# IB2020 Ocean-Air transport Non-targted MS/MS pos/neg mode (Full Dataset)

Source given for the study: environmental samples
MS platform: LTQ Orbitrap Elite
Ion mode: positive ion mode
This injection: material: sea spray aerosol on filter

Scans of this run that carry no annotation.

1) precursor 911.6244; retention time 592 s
616.3680 ... 9 / 772.5330 ... 8 / 868.3752 ... 11 / 911.6234 ... 999

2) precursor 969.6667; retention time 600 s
65.0844 ... 6 / 83.0423 ... 5 / 87.0854 ... 6 / 110.9049 ... 6
112.9823 ... 6 / 125.9141 ... 6 / 142.0810 ... 6 / 153.0515 ... 5
242.1520 ... 7 / 253.2128 ... 5 / 262.0796 ... 7 / 288.2903 ... 5
418.6945 ... 6 / 454.9059 ... 5 / 467.0499 ... 6 / 535.6201 ... 6
558.0508 ... 6 / 614.2370 ... 7 / 688.1450 ... 6 / 937.9879 ... 9
969.6642 ... 999

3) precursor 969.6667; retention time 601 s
425.3154 ... 7 / 969.6657 ... 999

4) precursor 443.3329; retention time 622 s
443.2089 ... 105 / 443.3333 ... 999

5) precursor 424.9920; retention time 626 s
83.0488 ... 14 / 95.0847 ... 30 / 102.8884 ... 13 / 106.8810 ... 12
109.1002 ... 30 / 122.9464 ... 13 / 135.1159 ... 13 / 145.0993 ... 15
149.0946 ... 14 / 238.9016 ... 12 / 248.8153 ... 14 / 250.1329 ... 12
252.8689 ... 13 / 344.0719 ... 16 / 346.9070 ... 12 / 362.9973 ... 13
407.2906 ... 21 / 407.3289 ... 20 / 409.9700 ... 12 / 424.9919 ... 999

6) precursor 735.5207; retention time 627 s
735.5197 ... 999 / 735.6823 ... 28

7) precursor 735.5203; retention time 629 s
735.5193 ... 999

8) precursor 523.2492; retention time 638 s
51.9290 ... 30 / 59.0421 ... 29 / 59.9019 ... 28 / 83.0850 ... 27
89.0592 ... 45 / 95.0848 ... 52 / 97.1006 ... 62 / 109.1003 ... 54
111.1163 ... 66 / 123.1156 ... 59 / 125.0949 ... 31 / 133.0852 ... 47
135.1162 ... 47 / 204.2501 ... 29 / 211.0928 ... 27 / 261.0493 ... 27
295.7602 ... 29 / 307.0041 ... 30 / 323.1451 ... 46 / 385.2911 ... 33
423.1940 ... 69 / 523.2526 ... 999

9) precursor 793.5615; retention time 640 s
793.5609 ... 999

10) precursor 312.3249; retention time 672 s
256.2624 ... 999 / 312.3258 ... 194

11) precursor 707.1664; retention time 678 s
64.8860 ... 22 / 70.0839 ... 17 / 71.0675 ... 21 / 95.0988 ... 22
95.9412 ... 19 / 102.8538 ... 16 / 141.1155 ... 20 / 231.2804 ... 24
280.8036 ... 24 / 284.0264 ... 20 / 294.7137 ... 20 / 304.2260 ... 19
325.7682 ... 19 / 338.2567 ... 23 / 423.1971 ... 53 / 445.7374 ... 20
533.3809 ... 23 / 554.9559 ... 19 / 561.5921 ... 23 / 612.6899 ... 19
649.3693 ... 21 / 707.1660 ... 999

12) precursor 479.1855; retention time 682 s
191.0354 ... 115 / 246.0905 ... 340 / 247.0982 ... 130 / 260.1059 ... 617
261.1139 ... 308 / 274.1215 ... 505 / 275.1295 ... 157 / 282.9923 ... 99
288.1386 ... 127 / 301.0030 ... 115 / 315.1631 ... 105 / 316.1684 ... 281
327.0551 ... 145 / 339.0543 ... 147 / 341.0687 ... 100 / 353.0700 ... 87
395.1175 ... 141 / 451.1640 ... 650 / 456.1692 ... 255 / 469.1712 ... 113
474.1797 ... 999 / 479.1894 ... 96

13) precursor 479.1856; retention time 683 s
191.0352 ... 153 / 232.0743 ... 121 / 246.0901 ... 379 / 247.0978 ... 193
260.1056 ... 684 / 261.1126 ... 241 / 274.1210 ... 517 / 275.1302 ... 140
282.9913 ... 98 / 286.9869 ... 114 / 288.1346 ... 118 / 301.0027 ... 173
315.1585 ... 106 / 316.1681 ... 244 / 327.0551 ... 211 / 339.0558 ... 181
367.0847 ... 97 / 395.1182 ... 178 / 451.1631 ... 763 / 456.1667 ... 238
469.1727 ... 140 / 474.1796 ... 999

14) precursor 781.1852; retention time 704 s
55.9429 ... 22 / 58.0543 ... 19 / 59.0557 ... 22 / 129.9056 ... 31
130.8615 ... 28 / 184.9610 ... 24 / 274.1389 ... 25 / 496.6770 ... 25
735.9156 ... 27 / 781.1837 ... 999

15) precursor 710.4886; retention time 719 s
124.8738 ... 48 / 227.1998 ... 557 / 228.2022 ... 420 / 229.2065 ... 78
259.2426 ... 128 / 260.7399 ... 55 / 272.2578 ... 109 / 276.2669 ... 999
278.9970 ... 51 / 362.9721 ... 51 / 368.3120 ... 49 / 374.3079 ... 51
405.2338 ... 75 / 479.2375 ... 106 / 480.1465 ... 56 / 497.2461 ... 189
512.9271 ... 52 / 535.2928 ... 242 / 553.3068 ... 128 / 591.3546 ... 324
599.7219 ... 50 / 647.4172 ... 273

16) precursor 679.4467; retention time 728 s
437.1837 ... 36 / 439.2031 ... 52 / 493.2485 ... 372 / 495.2646 ... 158
507.2584 ... 22 / 511.2621 ... 46 / 549.3107 ... 999 / 551.3288 ... 58
567.3195 ... 21 / 605.3734 ... 489 / 661.4361 ... 96 / 679.4476 ... 86

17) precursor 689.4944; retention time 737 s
88.0830 ... 63 / 156.1304 ... 58 / 195.0983 ... 183 / 231.2001 ... 60
254.7667 ... 54 / 286.2621 ... 55 / 392.7009 ... 63 / 405.2244 ... 522
429.3706 ... 62 / 495.4011 ... 100 / 517.3843 ... 692 / 655.4404 ... 63
662.7328 ... 58 / 689.4888 ... 999

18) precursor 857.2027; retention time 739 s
70.9485 ... 11 / 87.9353 ... 12 / 97.9731 ... 11 / 136.9300 ... 12
172.9204 ... 12 / 203.0921 ... 12 / 212.1057 ... 13 / 239.8179 ... 11
262.8034 ... 13 / 292.9493 ... 12 / 334.7935 ... 12 / 447.0583 ... 14
451.8336 ... 11 / 476.2647 ... 13 / 489.9471 ... 12 / 505.3235 ... 13
857.2022 ... 999

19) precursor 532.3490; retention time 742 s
86.9210 ... 20 / 101.8699 ... 20 / 106.9223 ... 20 / 137.9922 ... 20
178.0618 ... 21 / 207.8147 ... 27 / 319.1073 ... 37 / 375.1701 ... 999
431.2328 ... 472 / 441.7714 ... 25 / 487.2968 ... 117 / 527.5825 ... 21

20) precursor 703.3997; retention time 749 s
51.8956 ... 44 / 61.0693 ... 51 / 81.9576 ... 48 / 89.0593 ... 45
101.0656 ... 54 / 130.0092 ... 47 / 133.0849 ... 55 / 157.9148 ... 53
171.0077 ... 52 / 178.7805 ... 55 / 182.8458 ... 46 / 334.6969 ... 47
381.7870 ... 54 / 439.8124 ... 52 / 447.3088 ... 57 / 483.2269 ... 190
517.3885 ... 49 / 614.7164 ... 49 / 645.3635 ... 195 / 669.3314 ... 55
671.3813 ... 999 / 685.3893 ... 81

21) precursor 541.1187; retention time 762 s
54.9270 ... 42 / 86.0828 ... 46 / 97.9492 ... 42 / 102.9786 ... 43
120.9356 ... 45 / 218.7903 ... 41 / 243.9130 ... 47 / 291.0036 ... 46
366.3263 ... 45 / 541.1186 ... 999

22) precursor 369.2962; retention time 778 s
80.9479 ... 7 / 83.0378 ... 6 / 99.8670 ... 6 / 103.0283 ... 6
109.0870 ... 6 / 169.9268 ... 6 / 172.0497 ... 6 / 249.0680 ... 6
324.3260 ... 13 / 327.3737 ... 6 / 369.2960 ... 999

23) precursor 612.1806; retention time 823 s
91.0568 ... 450 / 149.0444 ... 107 / 167.0548 ... 295 / 221.0834 ... 90
239.0941 ... 581 / 240.0947 ... 195 / 241.0912 ... 280 / 285.0083 ... 214
286.0093 ... 98 / 287.0097 ... 144 / 299.0606 ... 406 / 300.0613 ... 173
301.0583 ... 330 / 303.0187 ... 128 / 305.0181 ... 108 / 355.0685 ... 615
356.0692 ... 380 / 357.0666 ... 999 / 373.0784 ... 106 / 375.0771 ... 184
417.0331 ... 102 / 420.9915 ... 195

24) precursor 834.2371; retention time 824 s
91.0568 ... 282 / 149.0444 ... 173 / 167.0547 ... 574 / 221.0839 ... 144
225.0421 ... 293 / 239.0940 ... 871 / 240.0942 ... 218 / 241.0907 ... 220
285.0087 ... 236 / 299.0605 ... 999 / 300.0617 ... 379 / 301.0581 ... 472
303.0182 ... 156 / 344.9736 ... 146 / 355.0684 ... 773 / 356.0694 ... 407
357.0660 ... 572 / 359.0271 ... 449 / 360.0269 ... 199 / 361.0244 ... 295
373.0790 ... 199 / 375.0777 ... 140

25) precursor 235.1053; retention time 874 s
111.0530 ... 166 / 147.1166 ... 11 / 151.0385 ... 502 / 165.0900 ... 11
175.0748 ... 15 / 175.1111 ... 12 / 189.0896 ... 21 / 189.1278 ... 12
193.1220 ... 14 / 207.1005 ... 12 / 217.0852 ... 16 / 217.1205 ... 21
217.1577 ... 23 / 235.1060 ... 999

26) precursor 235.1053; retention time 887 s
111.0530 ... 164 / 119.0852 ... 16 / 147.1161 ... 12 / 151.0383 ... 488
161.0965 ... 15 / 175.0749 ... 17 / 175.1115 ... 12 / 175.1474 ... 12
177.0899 ... 10 / 189.0907 ... 14 / 189.1269 ... 12 / 193.1216 ... 15
207.1010 ... 12 / 211.9270 ... 10 / 217.0851 ... 15 / 217.1226 ... 18
217.1583 ... 24 / 235.1059 ... 999

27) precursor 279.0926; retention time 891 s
53.9784 ... 10 / 59.9856 ... 10 / 80.8836 ... 13 / 149.0217 ... 17
160.9609 ... 11 / 163.9138 ... 11 / 196.0130 ... 11 / 219.0566 ... 11
243.1380 ... 17 / 261.1473 ... 20 / 279.0928 ... 999

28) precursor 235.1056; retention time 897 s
109.0643 ... 10 / 111.0530 ... 181 / 133.1000 ... 11 / 147.1157 ... 10
149.0957 ... 9 / 151.0384 ... 462 / 159.1158 ... 10 / 161.0956 ... 14
165.0907 ... 9 / 175.0743 ... 13 / 175.1106 ... 12 / 175.1473 ... 10
177.1264 ... 10 / 189.0902 ... 14 / 189.1265 ... 14 / 193.0848 ... 11
217.0849 ... 13 / 217.1217 ... 30 / 217.1579 ... 27 / 235.1061 ... 999

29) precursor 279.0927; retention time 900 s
56.9729 ... 12 / 61.9816 ... 12 / 69.0556 ... 14 / 69.0867 ... 13
78.9028 ... 11 / 195.1644 ... 12 / 197.8331 ... 13 / 219.0572 ... 13
226.8621 ... 12 / 233.1159 ... 19 / 279.0926 ... 999

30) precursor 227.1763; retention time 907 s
100.1115 ... 619 / 117.1380 ... 17 / 209.1642 ... 420 / 227.1747 ... 999
